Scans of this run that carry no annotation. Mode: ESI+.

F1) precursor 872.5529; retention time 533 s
872.5500 (8),
185.0771 (6),
184.0737 (100),
125.0003 (12),
86.0971 (19)

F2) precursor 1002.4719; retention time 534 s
1002.4852 (19),
711.5187 (5),
185.0773 (7),
184.0737 (100),
125.0001 (12),
86.0971 (23)

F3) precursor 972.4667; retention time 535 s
972.4597 (11),
185.0774 (5),
184.0737 (100),
125.0002 (14),
86.0972 (22)

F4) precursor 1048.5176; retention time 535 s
1048.5187 (23),
185.0771 (5),
184.0736 (100),
125.0001 (15),
86.0971 (24)

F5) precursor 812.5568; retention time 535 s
812.5570 (10),
185.0770 (4),
184.0736 (100),
125.0001 (9),
86.0971 (17),
60.0817 (3)

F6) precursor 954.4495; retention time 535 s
954.4512 (21),
185.0775 (6),
184.0737 (100),
125.0002 (13),
86.0972 (25)

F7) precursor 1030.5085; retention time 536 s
1030.5088 (26),
198.0893 (7),
185.0776 (5),
184.0737 (100),
125.0002 (14),
104.1078 (3),
91.9317 (5),
86.0972 (32)

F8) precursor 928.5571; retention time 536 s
928.5638 (10),
185.0776 (5),
184.0737 (100),
125.0001 (11),
91.9295 (5),
86.0971 (18)

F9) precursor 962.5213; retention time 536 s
962.5291 (15),
185.0770 (5),
184.0736 (100),
125.0002 (12),
91.9333 (4),
86.0971 (25)

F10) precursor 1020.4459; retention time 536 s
1020.4526 (26),
198.0890 (6),
185.0771 (8),
184.0737 (100),
125.0002 (16),
86.0971 (27),
71.0737 (3)

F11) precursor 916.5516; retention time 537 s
916.5557 (10),
185.0772 (6),
184.0736 (100),
125.0002 (12),
86.0971 (19)

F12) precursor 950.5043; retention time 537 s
950.5066 (15),
914.5317 (5),
198.0892 (5),
185.0771 (6),
184.0737 (100),
125.0001 (15),
86.0971 (25)

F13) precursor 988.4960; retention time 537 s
988.4969 (17),
185.0771 (6),
184.0737 (100),
125.0002 (14),
86.0972 (23)

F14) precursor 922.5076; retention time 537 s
922.5131 (6),
185.0773 (8),
184.0737 (100),
125.0001 (12),
86.0971 (20)

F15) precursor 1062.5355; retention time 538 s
1062.5358 (16),
185.0773 (4),
184.0737 (100),
125.0002 (14),
98.9847 (3),
86.0972 (22)

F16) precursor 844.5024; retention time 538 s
844.5029 (9),
184.0737 (100),
125.0002 (10),
86.0972 (18),
60.0817 (3)

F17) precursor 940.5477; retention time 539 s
940.5605 (9),
185.0772 (5),
184.0737 (100),
125.0002 (11),
86.0971 (24)

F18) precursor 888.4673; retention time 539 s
888.4727 (8),
185.0770 (7),
184.0737 (100),
125.0002 (11),
91.9329 (4),
86.0972 (25)

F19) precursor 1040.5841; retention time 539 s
983.5302 (4),
982.5309 (10),
946.5480 (3),
185.0772 (7),
184.0737 (100),
125.0002 (15),
86.0971 (22)

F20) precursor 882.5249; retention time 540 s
882.5145 (12),
185.0770 (4),
184.0737 (100),
125.0002 (11),
86.0972 (22)

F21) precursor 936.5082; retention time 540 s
936.5074 (16),
900.5279 (4),
681.5079 (10),
185.0766 (5),
184.0737 (100),
125.0003 (11),
86.0971 (26)

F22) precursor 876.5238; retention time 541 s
876.5243 (10),
185.0775 (8),
184.0737 (100),
125.0001 (12),
86.0971 (22)

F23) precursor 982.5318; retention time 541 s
982.5330 (11),
185.0772 (6),
184.0736 (100),
125.0001 (13),
86.0971 (22)

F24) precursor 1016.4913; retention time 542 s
1016.4917 (32),
198.0893 (10),
185.0774 (6),
184.0736 (100),
139.0161 (4),
125.0001 (15),
86.0971 (28)

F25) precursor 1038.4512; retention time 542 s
1038.4521 (17),
980.5290 (8),
185.0773 (4),
184.0737 (100),
125.0001 (15),
86.0971 (25)

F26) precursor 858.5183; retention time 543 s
858.5183 (13),
198.0892 (6),
185.0770 (3),
184.0737 (100),
125.0002 (11),
86.0971 (24),
60.0816 (5)

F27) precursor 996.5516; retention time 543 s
996.5557 (9),
960.5676 (3),
185.0774 (5),
184.0737 (100),
125.0002 (14),
91.9305 (3),
86.0971 (23)

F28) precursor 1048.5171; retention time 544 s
1048.5195 (25),
185.0770 (5),
184.0736 (100),
125.0001 (15),
86.0971 (22)

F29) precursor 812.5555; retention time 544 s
812.5569 (10),
185.0770 (4),
184.0736 (100),
125.0002 (10),
86.0971 (18)

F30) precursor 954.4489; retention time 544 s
954.4513 (20),
198.0893 (4),
185.0774 (6),
184.0737 (100),
125.0002 (14),
86.0971 (25)

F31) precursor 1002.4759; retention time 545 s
1002.4861 (18),
966.5368 (3),
711.5169 (5),
185.0777 (5),
184.0737 (100),
125.0001 (12),
86.0971 (22)

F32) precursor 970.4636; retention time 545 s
260.1734 (6),
259.1693 (17),
203.1067 (3),
185.0774 (5),
184.0736 (100),
125.0001 (13),
86.0970 (23)

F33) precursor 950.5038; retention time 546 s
950.5084 (15),
914.5235 (4),
198.0897 (6),
185.0771 (5),
184.0737 (100),
125.0002 (14),
86.0971 (25)

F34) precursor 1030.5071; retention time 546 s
1030.5081 (25),
198.0897 (6),
185.0773 (6),
184.0737 (100),
125.0001 (14),
91.9282 (3),
86.0972 (27)

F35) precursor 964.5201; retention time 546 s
964.5208 (14),
906.5522 (3),
185.0772 (5),
184.0737 (100),
125.0001 (11),
91.9316 (5),
86.0971 (25)

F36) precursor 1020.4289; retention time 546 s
198.0891 (6),
185.0773 (6),
184.0737 (100),
125.0002 (17),
91.9325 (4),
86.0971 (35),
71.0737 (4)

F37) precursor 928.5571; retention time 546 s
928.5590 (15),
671.5186 (4),
185.0771 (4),
184.0737 (100),
125.0000 (13),
91.9286 (4),
86.0971 (23)

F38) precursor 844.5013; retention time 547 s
844.5020 (9),
184.0737 (100),
125.0002 (12),
86.0971 (20),
60.0817 (3)

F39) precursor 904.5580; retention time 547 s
904.5677 (11),
185.0774 (4),
184.0736 (100),
125.0001 (10),
86.0971 (19)

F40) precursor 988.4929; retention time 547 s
988.4964 (17),
185.0771 (6),
184.0736 (100),
125.0001 (13),
86.0971 (22)

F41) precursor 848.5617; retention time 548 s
185.0774 (7),
184.0737 (100),
125.0002 (11),
86.0971 (20),
60.0817 (4)

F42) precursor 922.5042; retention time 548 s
922.5079 (5),
185.0771 (7),
184.0736 (100),
125.0000 (12),
86.0971 (20)

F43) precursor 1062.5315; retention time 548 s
1062.5394 (20),
185.0774 (5),
184.0737 (100),
125.0002 (15),
86.0971 (25)

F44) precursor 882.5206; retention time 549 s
882.5101 (10),
185.0770 (5),
184.0737 (100),
125.0000 (11),
91.9303 (4),
86.0971 (24)

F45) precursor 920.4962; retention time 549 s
920.5048 (4),
848.5563 (3),
185.0774 (6),
184.0737 (100),
125.0002 (11),
86.0971 (16)

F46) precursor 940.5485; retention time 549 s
940.5602 (11),
185.0775 (6),
184.0737 (100),
125.0001 (13),
86.0971 (22)

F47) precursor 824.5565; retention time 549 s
824.5583 (5),
756.5453 (3),
185.0771 (5),
184.0737 (100),
125.0002 (10),
86.0972 (19),
60.0815 (4)

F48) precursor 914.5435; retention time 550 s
914.5452 (12),
184.0736 (100),
125.0002 (11),
86.0971 (21)

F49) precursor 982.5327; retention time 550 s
982.5350 (11),
946.5560 (4),
198.0894 (3),
185.0772 (5),
184.0736 (100),
125.0002 (14),
86.0971 (23)

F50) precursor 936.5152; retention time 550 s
936.5128 (19),
681.5076 (11),
185.0774 (4),
184.0736 (100),
146.9820 (4),
125.0002 (11),
91.9322 (3),
86.0971 (24)

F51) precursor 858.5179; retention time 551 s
858.5176 (17),
198.0893 (8),
185.0774 (3),
184.0737 (100),
125.0002 (12),
86.0971 (27),
60.0816 (5)

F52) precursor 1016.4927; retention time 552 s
1016.4915 (23),
198.0892 (7),
185.0773 (6),
184.0736 (100),
125.0001 (15),
86.0971 (26),
71.0738 (3)

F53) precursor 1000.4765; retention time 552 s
1000.4881 (14),
185.0777 (5),
184.0737 (100),
125.0001 (14),
86.0972 (20)

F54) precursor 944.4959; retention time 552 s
944.5042 (6),
185.0774 (6),
184.0736 (100),
125.0002 (12),
86.0971 (23)

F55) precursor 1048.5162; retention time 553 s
1048.5189 (24),
185.0772 (5),
184.0737 (100),
125.0002 (16),
98.9847 (3),
86.0971 (24)

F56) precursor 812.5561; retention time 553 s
812.5580 (11),
185.0773 (4),
184.0737 (100),
125.0002 (10),
86.0971 (19),
60.0817 (4)

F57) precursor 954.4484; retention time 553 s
954.4508 (17),
918.4780 (3),
198.0893 (4),
185.0776 (6),
184.0737 (100),
125.0002 (13),
86.0971 (26)

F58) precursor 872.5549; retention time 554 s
872.5531 (5),
836.5837 (3),
804.5550 (4),
185.0775 (4),
184.0736 (100),
125.0001 (11),
91.9315 (4),
86.0971 (20)

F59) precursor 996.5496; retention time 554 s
996.5488 (10),
960.5708 (3),
198.0895 (3),
185.0775 (6),
184.0736 (100),
125.0002 (14),
86.0971 (24)

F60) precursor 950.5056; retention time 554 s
950.5088 (10),
892.5439 (9),
891.5525 (3),
198.0893 (5),
185.0770 (6),
184.0736 (100),
125.0001 (11),
86.0971 (22)

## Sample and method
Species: Homo sapiens
Instrument: Q-Exactive
Preparation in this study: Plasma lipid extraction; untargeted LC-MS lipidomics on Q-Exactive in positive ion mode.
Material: plasma
Clinical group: normal control
Method: positive mode LC-MS, Q-Exactive
Study: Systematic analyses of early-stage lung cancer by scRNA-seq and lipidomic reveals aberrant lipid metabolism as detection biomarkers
